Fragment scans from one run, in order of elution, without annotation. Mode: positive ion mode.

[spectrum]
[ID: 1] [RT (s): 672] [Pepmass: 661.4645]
peak,Mass,INTENSITY
1,103.0435,9
2,167.1117,9
3,173.1347,9
4,176.0820,10
5,208.1370,9
6,245.1758,9
7,262.1374,8
8,286.9774,9
9,321.1856,9
10,367.8387,9
11,384.8721,10
12,420.3073,12
13,477.3167,27
14,478.3223,21
15,489.3149,12
16,549.3326,22
17,550.3504,11
18,603.4677,9
19,612.5778,9
20,658.5043,11
21,659.5050,16
22,661.4673,100

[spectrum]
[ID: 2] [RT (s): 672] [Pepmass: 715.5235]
peak,Mass,INTENSITY
1,50.9338,15
2,90.9803,20
3,152.9862,15
4,176.0714,15
5,497.2769,19
6,498.2907,14
7,515.3015,14
8,527.2974,16
9,533.5883,17
10,544.3415,22
11,573.4733,15
12,603.3961,17
13,605.3939,14
14,647.4466,15
15,649.4709,40
16,650.4644,27
17,650.5472,15
18,660.3566,20
19,669.3826,14
20,669.4226,18
21,673.5070,15
22,715.5243,100

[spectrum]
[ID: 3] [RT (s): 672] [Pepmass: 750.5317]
peak,Mass,INTENSITY
1,223.0947,9
2,226.9509,17
3,251.0953,43
4,269.1004,23
5,294.1284,9
6,312.1404,8
7,352.8207,7
8,436.2678,8
9,548.8635,7
10,576.3904,8
11,636.3862,16
12,637.4072,8
13,666.5265,22
14,667.5383,18
15,687.4732,10
16,688.5174,20
17,689.5142,24
18,690.5090,11
19,746.5469,14
20,747.5010,64
21,748.5271,100
22,750.5332,35

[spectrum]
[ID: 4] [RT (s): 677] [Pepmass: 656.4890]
peak,Mass,INTENSITY
1,83.0133,15
2,106.9524,15
3,163.1497,17
4,167.0321,16
5,176.0663,18
6,196.1130,16
7,197.0746,16
8,218.9256,22
9,302.0901,19
10,313.1705,17
11,315.0872,18
12,324.9842,15
13,380.3229,16
14,432.2373,18
15,449.8137,16
16,477.3179,36
17,478.3180,15
18,510.3228,17
19,544.3561,31
20,546.3734,24
21,601.4310,15
22,656.4861,100

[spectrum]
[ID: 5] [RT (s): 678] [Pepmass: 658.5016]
peak,Mass,INTENSITY
1,135.0033,22
2,183.1013,23
3,187.0009,25
4,216.9251,27
5,232.1827,28
6,279.1878,23
7,304.2256,23
8,320.1072,34
9,377.2932,21
10,477.3208,43
11,477.4025,22
12,479.3449,21
13,521.3844,23
14,544.3676,53
15,545.3649,25
16,546.3768,46
17,549.3340,21
18,563.4716,26
19,581.1961,22
20,612.7304,22
21,656.4874,100
22,658.4995,81

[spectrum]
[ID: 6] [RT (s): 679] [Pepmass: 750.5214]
peak,Mass,INTENSITY
1,205.0850,7
2,251.0907,100
3,252.0952,20
4,253.1046,7
5,269.1020,6
6,351.1081,5
7,382.2317,7
8,420.2631,7
9,525.5540,5
10,575.3481,9
11,575.3961,6
12,635.3736,7
13,636.3829,6
14,666.5292,6
15,689.4924,9
16,690.5169,5
17,691.4301,5
18,744.6986,6
19,746.5429,18
20,747.5033,71
21,748.5148,61
22,750.5189,12

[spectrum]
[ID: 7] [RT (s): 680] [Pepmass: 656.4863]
peak,Mass,INTENSITY
1,156.0351,5
2,165.1357,5
3,176.0702,8
4,216.9319,5
5,225.0767,11
6,226.9527,6
7,288.9803,5
8,302.1063,5
9,307.1894,5
10,309.1297,5
11,333.2051,5
12,370.2205,5
13,414.2270,5
14,432.2350,11
15,434.2485,7
16,477.3204,10
17,486.3324,5
18,544.3613,21
19,545.3645,9
20,546.3745,9
21,652.7067,4
22,656.4839,100

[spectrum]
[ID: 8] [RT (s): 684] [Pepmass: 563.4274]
peak,Mass,INTENSITY
1,158.9643,17
2,162.0461,10
3,176.0689,11
4,192.9187,12
5,226.9509,19
6,282.2784,18
7,299.3515,10
8,309.3321,14
9,310.3101,10
10,321.1807,10
11,327.2370,10
12,357.1437,17
13,449.3015,10
14,451.3047,17
15,493.2258,10
16,502.2244,10
17,515.3293,11
18,560.5162,17
19,561.3392,32
20,561.4152,17
21,561.5187,31
22,563.4282,100

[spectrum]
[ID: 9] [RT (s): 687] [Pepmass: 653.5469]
peak,Mass,INTENSITY
1,114.9858,10
2,158.9615,8
3,165.1294,8
4,188.0940,8
5,197.0824,8
6,218.1438,12
7,225.0774,16
8,226.9523,8
9,236.1239,17
10,264.1230,100
11,264.1847,9
12,265.1274,31
13,280.1264,14
14,282.1309,14
15,312.3048,8
16,320.1028,8
17,433.2343,8
18,434.2533,10
19,524.3106,8
20,544.3555,27
21,546.3749,26
22,640.3190,10

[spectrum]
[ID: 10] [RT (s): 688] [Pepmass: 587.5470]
peak,Mass,INTENSITY
1,90.9782,6
2,176.0647,6
3,177.0906,6
4,178.9021,6
5,216.9161,7
6,218.9246,7
7,226.9518,10
8,235.9290,6
9,245.1502,6
10,281.2969,6
11,341.2034,6
12,459.2762,6
13,459.3315,7
14,460.3291,10
15,469.3812,6
16,487.2274,6
17,522.9001,6
18,544.3399,9
19,584.3619,6
20,585.3378,6
21,585.5239,11
22,587.5469,100

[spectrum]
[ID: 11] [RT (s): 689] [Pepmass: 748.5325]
peak,Mass,INTENSITY
1,117.0905,8
2,157.0869,8
3,175.0293,8
4,176.0603,8
5,200.0906,9
6,211.0632,16
7,251.0925,10
8,267.0805,8
9,371.7324,9
10,552.5417,9
11,559.0938,8
12,576.3862,12
13,666.5300,21
14,667.5267,19
15,688.5063,37
16,689.5110,23
17,702.3954,13
18,703.4236,12
19,744.5375,18
20,745.5410,36
21,746.5446,20
22,748.5296,100

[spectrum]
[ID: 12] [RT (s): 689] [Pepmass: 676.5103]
peak,Mass,INTENSITY
1,135.0101,27
2,146.9966,28
3,162.9991,29
4,218.9360,30
5,226.9499,28
6,254.2814,27
7,272.0054,36
8,277.1408,28
9,291.2049,31
10,312.0421,28
11,370.2544,64
12,400.8391,27
13,410.3112,31
14,437.2061,28
15,444.3093,32
16,564.3801,40
17,594.5072,37
18,595.5115,44
19,616.4857,59
20,673.4937,32
21,674.4587,53
22,676.5026,100

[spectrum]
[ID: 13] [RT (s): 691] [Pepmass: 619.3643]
peak,Mass,INTENSITY
1,90.9782,17
2,107.9660,25
3,140.9695,13
4,160.9679,13
5,174.0537,13
6,175.0336,15
7,270.0099,13
8,299.9992,18
9,311.1326,13
10,325.0225,21
11,378.2390,13
12,379.2256,13
13,446.3115,13
14,447.3032,13
15,495.2732,16
16,559.5136,13
17,616.4352,14
18,616.5782,22
19,617.4008,26
20,617.4640,47
21,617.5462,13
22,619.3691,100

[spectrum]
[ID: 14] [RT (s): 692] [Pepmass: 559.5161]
peak,Mass,INTENSITY
1,95.0908,12
2,105.0710,13
3,118.0867,15
4,120.9947,12
5,158.9628,13
6,175.0293,11
7,216.9202,17
8,218.0872,13
9,226.9467,19
10,254.8846,14
11,284.8111,12
12,286.0379,13
13,338.1733,19
14,352.7899,13
15,449.2888,22
16,449.3739,12
17,450.2853,11
18,458.2713,13
19,501.3213,13
20,515.3209,14
21,557.4406,19
22,559.5168,100

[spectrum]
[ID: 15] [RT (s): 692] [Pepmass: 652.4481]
peak,Mass,INTENSITY
1,115.0753,22
2,150.0860,20
3,150.1055,22
4,176.0663,46
5,184.8888,39
6,195.0087,22
7,218.1136,20
8,262.1078,49
9,264.1217,57
10,353.2603,27
11,439.2009,41
12,495.2631,100
13,495.3216,23
14,496.2776,24
15,527.7938,20
16,544.3558,30
17,551.3311,85
18,607.3879,40
19,608.3897,44
20,649.3841,19
21,649.4172,26
22,650.5732,21

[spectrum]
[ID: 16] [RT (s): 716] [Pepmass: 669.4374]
peak,Mass,INTENSITY
1,118.0910,15
2,137.1322,13
3,158.9664,11
4,163.0071,12
5,216.9204,15
6,226.9495,19
7,240.0630,12
8,281.3037,13
9,282.9164,11
10,298.0671,12
11,362.9251,12
12,365.9682,14
13,430.8992,13
14,584.4005,12
15,586.4376,15
16,588.4443,12
17,648.1039,12
18,660.9659,12
19,666.5844,13
20,666.6666,23
21,667.4158,14
22,669.4444,100

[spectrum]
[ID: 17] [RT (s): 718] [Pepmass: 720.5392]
peak,Mass,INTENSITY
1,81.9639,22
2,117.0927,21
3,136.1118,20
4,169.0516,17
5,210.9968,18
6,226.9529,17
7,278.0417,17
8,278.1378,34
9,309.1188,18
10,331.2372,17
11,383.0046,16
12,400.2384,18
13,452.3089,47
14,478.2900,20
15,532.1495,21
16,564.4210,23
17,586.4459,19
18,607.3904,17
19,608.4149,19
20,609.4192,22
21,649.4240,18
22,720.5363,100

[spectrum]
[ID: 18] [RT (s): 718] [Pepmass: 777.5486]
peak,Mass,INTENSITY
1,87.0435,11
2,198.9669,13
3,215.1609,12
4,221.0830,14
5,250.0797,11
6,265.0798,11
7,267.0837,35
8,285.0963,17
9,294.9446,11
10,312.0325,11
11,338.3226,13
12,363.1473,12
13,403.9776,11
14,465.1990,12
15,554.9978,12
16,585.0434,12
17,610.3090,11
18,658.4371,12
19,720.5402,12
20,735.6018,12
21,775.5338,61
22,777.5460,100

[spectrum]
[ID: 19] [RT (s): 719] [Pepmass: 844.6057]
peak,Mass,INTENSITY
1,117.0906,25
2,157.1256,27
3,161.9628,27
4,203.0457,24
5,205.0761,24
6,222.9843,27
7,226.9535,26
8,233.1793,26
9,242.9294,24
10,274.9709,24
11,296.9418,24
12,298.0219,26
13,323.8869,27
14,395.2312,25
15,410.9840,29
16,437.8756,24
17,445.8738,27
18,448.0172,25
19,500.8621,34
20,717.5267,27
21,777.5607,32
22,844.6143,100

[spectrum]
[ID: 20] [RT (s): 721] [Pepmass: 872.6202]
peak,Mass,INTENSITY
1,173.9833,12
2,226.9512,17
3,306.1739,17
4,326.8826,11
5,350.4053,15
6,398.9885,16
7,446.8880,14
8,467.2143,11
9,531.0520,11
10,570.3871,11
11,572.8823,13
12,589.3720,12
13,594.9932,11
14,595.8858,11
15,599.9545,11
16,619.1986,11
17,692.4537,14
18,700.4489,11
19,816.6083,23
20,868.6891,11
21,870.6174,29
22,872.6205,100

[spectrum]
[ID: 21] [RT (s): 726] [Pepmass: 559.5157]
peak,Mass,INTENSITY
1,135.0036,12
2,158.9636,24
3,159.9653,13
4,161.0336,15
5,162.0493,31
6,163.0022,13
7,175.0387,10
8,216.9288,23
9,218.9220,10
10,228.2342,12
11,260.9283,16
12,284.8124,14
13,291.1241,11
14,429.2755,13
15,458.2848,12
16,477.4095,11
17,489.4071,10
18,510.5241,12
19,520.2949,12
20,540.6273,10
21,557.4653,13
22,559.5215,100

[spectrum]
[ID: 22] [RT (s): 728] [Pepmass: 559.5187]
peak,Mass,INTENSITY
1,90.9773,10
2,134.0260,9
3,144.0761,11
4,158.9663,24
5,176.0667,17
6,195.1311,9
7,200.9217,10
8,217.0787,9
9,226.9467,19
10,232.0461,9
11,270.2420,12
12,287.9984,10
13,333.1550,9
14,446.8874,9
15,515.3204,14
16,516.3303,9
17,519.3566,10
18,534.2904,10
19,557.4000,9
20,557.4431,14
21,557.9821,11
22,559.5174,100

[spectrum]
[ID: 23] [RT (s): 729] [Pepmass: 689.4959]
peak,Mass,INTENSITY
1,128.9587,11
2,158.9674,14
3,162.0519,14
4,194.0110,14
5,206.8943,11
6,216.9221,17
7,223.1366,11
8,226.9523,14
9,271.9737,11
10,281.1908,12
11,335.1317,13
12,351.1906,14
13,452.0885,12
14,470.2310,13
15,472.9031,16
16,489.0732,14
17,509.0746,11
18,577.3765,33
19,682.3991,12
20,685.4344,16
21,687.4365,20
22,689.4985,100

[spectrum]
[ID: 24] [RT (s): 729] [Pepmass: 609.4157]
peak,Mass,INTENSITY
1,200.1195,10
2,200.9571,11
3,210.0458,12
4,217.0525,10
5,229.1362,17
6,256.7228,11
7,267.1206,10
8,310.3130,10
9,325.8624,10
10,367.3316,11
11,368.3288,10
12,369.7856,10
13,404.9163,14
14,406.1156,10
15,476.9842,12
16,498.3268,11
17,540.4474,10
18,541.4507,10
19,565.5635,18
20,606.5259,13
21,607.4941,13
22,609.4191,100

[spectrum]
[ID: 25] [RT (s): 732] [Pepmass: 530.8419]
peak,Mass,INTENSITY
1,90.9757,72
2,158.9727,29
3,161.0256,25
4,174.0485,25
5,176.0659,43
6,187.1202,22
7,200.9498,41
8,226.9532,100
9,233.1891,21
10,270.9828,24
11,295.0547,23
12,296.9974,27
13,306.1629,29
14,315.1253,24
15,333.0170,23
16,350.8066,31
17,362.0055,23
18,394.8885,23
19,431.3784,29
20,489.4200,29
21,528.9321,27
22,529.3183,22

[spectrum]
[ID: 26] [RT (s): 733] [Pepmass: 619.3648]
peak,Mass,INTENSITY
1,158.9653,12
2,172.9117,14
3,175.0592,13
4,176.0707,12
5,177.0745,12
6,179.9056,13
7,211.0575,13
8,216.9348,12
9,218.9714,13
10,226.9540,22
11,262.9222,12
12,285.0297,12
13,347.1478,13
14,371.2842,12
15,416.1223,26
16,480.9590,12
17,492.3212,14
18,555.0214,13
19,573.3504,14
20,616.5825,22
21,617.3756,31
22,619.3669,100

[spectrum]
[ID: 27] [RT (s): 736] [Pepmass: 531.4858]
peak,Mass,INTENSITY
1,90.9766,20
2,110.9922,11
3,120.8789,11
4,158.9640,30
5,175.9022,13
6,176.0648,26
7,177.0695,12
8,177.1118,16
9,189.0941,13
10,226.9511,21
11,265.3296,13
12,276.0735,12
13,299.9543,10
14,354.1130,12
15,396.3235,11
16,417.3567,11
17,460.9777,10
18,473.2828,11
19,488.4306,12
20,496.3132,10
21,529.4656,28
22,531.4872,100

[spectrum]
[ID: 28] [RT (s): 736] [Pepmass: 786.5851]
peak,Mass,INTENSITY
1,90.9820,15
2,158.9614,14
3,162.0466,15
4,204.7805,14
5,206.9139,14
6,215.0622,15
7,222.9788,14
8,226.9547,25
9,239.0565,14
10,287.0484,14
11,300.8915,13
12,325.1409,13
13,328.9192,14
14,383.0132,16
15,426.2202,13
16,531.3163,15
17,566.1774,13
18,675.4724,16
19,677.4268,13
20,773.9103,13
21,784.5667,27
22,786.5847,100

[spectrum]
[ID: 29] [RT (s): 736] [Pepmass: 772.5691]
peak,Mass,INTENSITY
1,107.9721,19
2,119.9235,15
3,158.9674,17
4,166.1285,19
5,211.0955,21
6,226.9518,16
7,230.9932,18
8,242.2920,15
9,258.1609,15
10,265.0695,16
11,267.0908,21
12,294.9384,18
13,296.0011,16
14,300.0851,16
15,322.1975,15
16,391.2831,50
17,408.2570,17
18,436.9743,16
19,460.9564,17
20,496.3354,17
21,519.3741,20
22,772.5732,100

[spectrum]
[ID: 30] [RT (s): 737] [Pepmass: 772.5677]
peak,Mass,INTENSITY
1,147.0715,8
2,158.0853,8
3,166.0926,8
4,175.0331,16
5,176.9953,9
6,207.1365,14
7,208.1079,9
8,220.8612,8
9,226.9521,14
10,251.1626,8
11,267.0939,13
12,270.9806,8
13,294.9423,10
14,310.8763,8
15,335.2172,10
16,346.0647,9
17,354.2223,9
18,391.2808,22
19,429.2993,9
20,486.8809,8
21,519.3677,13
22,772.5677,100

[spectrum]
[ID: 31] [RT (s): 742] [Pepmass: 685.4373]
peak,Mass,INTENSITY
1,87.0459,20
2,155.1826,18
3,169.0538,31
4,176.0638,18
5,195.0635,25
6,197.0826,36
7,221.0413,30
8,226.9505,19
9,239.0573,32
10,241.0741,100
11,257.0720,22
12,258.1747,27
13,267.0009,20
14,276.0251,21
15,313.1286,22
16,371.0987,19
17,475.2848,20
18,475.6966,20
19,577.3746,58
20,594.3735,27
21,683.4258,23
22,685.4356,20

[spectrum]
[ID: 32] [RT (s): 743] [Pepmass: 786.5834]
peak,Mass,INTENSITY
1,158.9621,3
2,177.1142,3
3,217.0840,4
4,226.9512,8
5,235.1616,3
6,236.0936,3
7,242.2947,4
8,251.0931,3
9,262.1428,3
10,312.0333,5
11,337.1391,3
12,353.4021,3
13,371.2115,3
14,403.2350,3
15,414.9715,5
16,415.2996,3
17,418.8153,3
18,672.4511,4
19,674.4667,6
20,783.8510,4
21,784.5659,23
22,786.5827,100

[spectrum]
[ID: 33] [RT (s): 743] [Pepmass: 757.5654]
peak,Mass,INTENSITY
1,118.0908,8
2,176.0575,10
3,176.0865,8
4,184.0326,8
5,226.9494,14
6,295.1223,8
7,331.2084,8
8,345.2245,13
9,346.1486,8
10,352.8604,12
11,352.8953,9
12,398.0265,8
13,456.9396,9
14,515.3885,18
15,532.5030,9
16,562.0593,10
17,659.3431,10
18,689.4865,9
19,691.5133,12
20,692.5087,9
21,754.5162,9
22,757.5681,100

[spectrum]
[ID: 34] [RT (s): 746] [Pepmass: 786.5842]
peak,Mass,INTENSITY
1,105.0689,3
2,118.0905,4
3,147.1197,3
4,195.0085,3
5,226.9539,3
6,271.1212,3
7,279.0930,4
8,312.0371,5
9,530.3448,3
10,532.0997,3
11,541.1301,3
12,542.3192,3
13,562.3316,3
14,617.4077,3
15,627.6144,3
16,662.5454,3
17,672.4454,4
18,674.4604,4
19,679.4559,3
20,784.5648,15
21,784.6848,3
22,786.5844,100

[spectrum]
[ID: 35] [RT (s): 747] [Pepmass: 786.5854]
peak,Mass,INTENSITY
1,87.0438,3
2,145.0827,3
3,158.9692,4
4,175.0309,3
5,195.0012,5
6,214.1714,3
7,226.9479,4
8,241.0593,5
9,282.9301,4
10,289.0959,3
11,297.0970,5
12,312.1682,3
13,325.9556,3
14,379.9180,3
15,421.2586,6
16,509.2045,3
17,509.3122,3
18,674.4653,12
19,729.5245,4
20,755.8839,4
21,784.5728,18
22,786.5857,100

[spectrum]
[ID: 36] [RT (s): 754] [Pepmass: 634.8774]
peak,Mass,INTENSITY
1,90.9745,16
2,140.0693,19
3,156.0277,17
4,158.9657,100
5,162.0561,18
6,164.0876,17
7,176.0636,39
8,208.1400,19
9,216.9293,18
10,218.0521,18
11,226.9526,67
12,272.1210,16
13,279.1939,16
14,294.9898,22
15,335.2008,16
16,338.0530,20
17,398.9798,18
18,467.2263,18
19,566.9680,16
20,614.5809,16
21,631.4001,16
22,633.1109,16

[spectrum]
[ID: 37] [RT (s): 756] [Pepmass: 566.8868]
peak,Mass,INTENSITY
1,90.9766,18
2,148.9797,15
3,158.9668,47
4,160.0382,12
5,162.0447,21
6,210.0393,12
7,211.0345,12
8,226.9518,100
9,227.9604,12
10,255.2271,11
11,289.8391,13
12,298.0254,12
13,298.9734,14
14,309.3287,14
15,310.3134,20
16,310.3645,13
17,313.3309,12
18,328.9763,12
19,384.1962,12
20,534.3625,14
21,563.3278,12
22,564.6072,16

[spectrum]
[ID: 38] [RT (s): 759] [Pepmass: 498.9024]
peak,Mass,INTENSITY
1,71.0482,13
2,90.9805,39
3,131.0987,13
4,153.9760,20
5,158.9633,100
6,164.9087,13
7,184.8860,13
8,208.9551,13
9,213.0121,18
10,217.9172,13
11,226.9540,43
12,240.1988,16
13,252.8689,12
14,256.2578,15
15,308.8123,12
16,320.8647,12
17,355.1279,12
18,431.2672,12
19,457.2882,16
20,476.3936,12
21,497.2841,14
22,497.3916,15

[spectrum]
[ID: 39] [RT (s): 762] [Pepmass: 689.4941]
peak,Mass,INTENSITY
1,90.9761,12
2,158.9696,13
3,159.1365,12
4,172.9299,12
5,208.0530,13
6,216.9227,13
7,216.9461,13
8,217.9252,15
9,226.9500,29
10,241.0772,15
11,312.0320,13
12,314.9408,12
13,330.0081,12
14,352.9684,16
15,465.2545,36
16,561.4039,14
17,580.3907,12
18,596.8197,12
19,617.8754,12
20,632.7085,12
21,686.4530,16
22,689.4924,100

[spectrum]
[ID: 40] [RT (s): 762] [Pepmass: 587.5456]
peak,Mass,INTENSITY
1,120.9879,11
2,132.9891,16
3,134.0188,10
4,158.9627,11
5,176.0662,10
6,216.9232,21
7,218.9565,9
8,226.9560,19
9,242.8983,10
10,259.9328,10
11,306.8998,10
12,315.2584,9
13,319.1423,11
14,329.1672,9
15,337.9594,10
16,456.4506,10
17,459.3363,16
18,460.3536,10
19,471.2382,12
20,584.8604,10
21,585.5176,13
22,587.5474,100

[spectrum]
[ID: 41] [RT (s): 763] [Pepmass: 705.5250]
peak,Mass,INTENSITY
1,90.9761,44
2,101.8880,16
3,156.1390,17
4,214.1501,16
5,226.9512,32
6,286.1428,22
7,304.1539,15
8,316.1237,15
9,325.1938,21
10,340.9015,15
11,350.1653,20
12,351.1543,15
13,362.9280,32
14,435.2985,17
15,452.7800,15
16,457.0412,14
17,592.3979,19
18,592.4762,16
19,594.4036,17
20,646.5090,15
21,703.5137,100
22,705.5292,69

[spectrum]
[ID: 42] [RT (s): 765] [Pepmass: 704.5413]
peak,Mass,INTENSITY
1,91.0503,32
2,188.1123,48
3,190.1172,40
4,208.1425,32
5,216.9204,42
6,226.9548,74
7,228.9568,32
8,251.8344,34
9,255.0815,32
10,286.1406,97
11,298.0327,57
12,304.1540,76
13,322.1665,95
14,323.1676,43
15,362.9306,40
16,416.2676,32
17,430.9200,38
18,434.2854,100
19,435.2973,35
20,440.1466,33
21,462.2901,69
22,546.4167,34

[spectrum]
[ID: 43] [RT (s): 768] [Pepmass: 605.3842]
peak,Mass,INTENSITY
1,191.1420,13
2,200.9501,12
3,221.0894,11
4,253.1616,11
5,273.1718,10
6,294.9185,11
7,301.0646,12
8,378.0657,13
9,385.1685,13
10,398.9764,11
11,430.2897,11
12,452.1267,14
13,459.2943,9
14,525.7874,10
15,528.9420,11
16,531.6429,10
17,537.3949,100
18,538.3975,55
19,539.4130,17
20,540.4112,10
21,541.0762,11
22,603.4075,27

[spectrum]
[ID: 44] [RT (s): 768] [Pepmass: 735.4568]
peak,Mass,INTENSITY
1,119.0827,15
2,136.1193,19
3,200.1224,19
4,226.9688,16
5,237.1494,19
6,241.1798,16
7,289.2415,11
8,319.0373,14
9,319.2148,15
10,350.2637,14
11,379.3230,12
12,408.2458,11
13,475.2709,17
14,510.2820,11
15,521.4114,15
16,527.3293,19
17,538.3884,11
18,538.4207,14
19,631.4270,11
20,730.8179,14
21,733.4554,22
22,735.4506,100

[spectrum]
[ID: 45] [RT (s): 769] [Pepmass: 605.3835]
peak,Mass,INTENSITY
1,162.9923,7
2,173.0929,8
3,177.0859,12
4,200.9502,7
5,247.0596,9
6,310.3063,9
7,417.2604,7
8,451.2693,8
9,461.4315,7
10,473.5609,6
11,503.7069,8
12,532.3768,8
13,537.0841,6
14,537.3954,100
15,538.3149,7
16,538.3970,34
17,539.3973,9
18,541.5576,8
19,602.5917,7
20,602.9285,9
21,602.9675,8
22,603.4130,59

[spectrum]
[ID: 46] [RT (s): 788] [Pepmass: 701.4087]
peak,Mass,INTENSITY
1,90.9769,22
2,163.0297,11
3,206.8936,11
4,210.0452,11
5,216.0248,11
6,226.9499,100
7,245.1064,13
8,253.8666,12
9,304.1488,18
10,312.0427,15
11,350.1577,24
12,352.8904,11
13,360.8517,12
14,362.9152,21
15,439.1456,11
16,475.0353,13
17,509.8627,11
18,551.3046,12
19,607.3798,22
20,698.4451,20
21,698.9350,14
22,701.4106,24

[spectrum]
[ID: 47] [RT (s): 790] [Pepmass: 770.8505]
peak,Mass,INTENSITY
1,104.1096,15
2,109.0781,12
3,110.0706,13
4,111.0929,17
5,154.8233,12
6,158.9664,18
7,195.0019,25
8,196.0068,10
9,198.9232,10
10,200.9534,21
11,226.9537,100
12,258.9124,10
13,264.9318,11
14,294.9375,21
15,362.9272,50
16,363.2621,10
17,430.9173,41
18,430.9641,10
19,498.8339,11
20,537.3965,11
21,631.5612,10
22,634.8829,12

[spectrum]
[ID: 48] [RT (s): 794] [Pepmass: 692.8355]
peak,Mass,INTENSITY
1,64.9726,10
2,80.9507,13
3,82.9498,10
4,84.8783,14
5,90.9764,13
6,97.8617,13
7,158.9660,21
8,216.9257,54
9,218.9211,21
10,226.9529,100
11,227.9550,15
12,269.9908,12
13,286.8292,12
14,294.9333,17
15,352.8935,15
16,354.8878,13
17,411.8971,12
18,436.8548,11
19,498.3048,10
20,555.4265,10
21,607.3856,18
22,673.4966,12

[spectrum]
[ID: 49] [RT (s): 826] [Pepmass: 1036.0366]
peak,Mass,INTENSITY
1,115.0382,32
2,119.0303,7
3,168.0942,13
4,320.3692,9
5,359.9272,7
6,365.6826,8
7,383.9392,7
8,526.4994,7
9,526.5427,6
10,629.9422,7
11,750.7422,7
12,769.6459,7
13,776.2117,6
14,799.1417,8
15,825.2070,8
16,828.0533,8
17,837.7491,7
18,860.8350,8
19,906.3614,8
20,943.9852,100
21,944.9969,10
22,945.0888,9

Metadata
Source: Stenotrophomonas maltophilia
Instrument: maXis
Preparation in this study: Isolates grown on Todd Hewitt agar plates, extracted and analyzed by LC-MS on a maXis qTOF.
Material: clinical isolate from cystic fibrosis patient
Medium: Todd Hewitt agar
Title: CF Strains Todd Hewitt Agar
Keywords: Cystic fibrosis, bacterial isolates
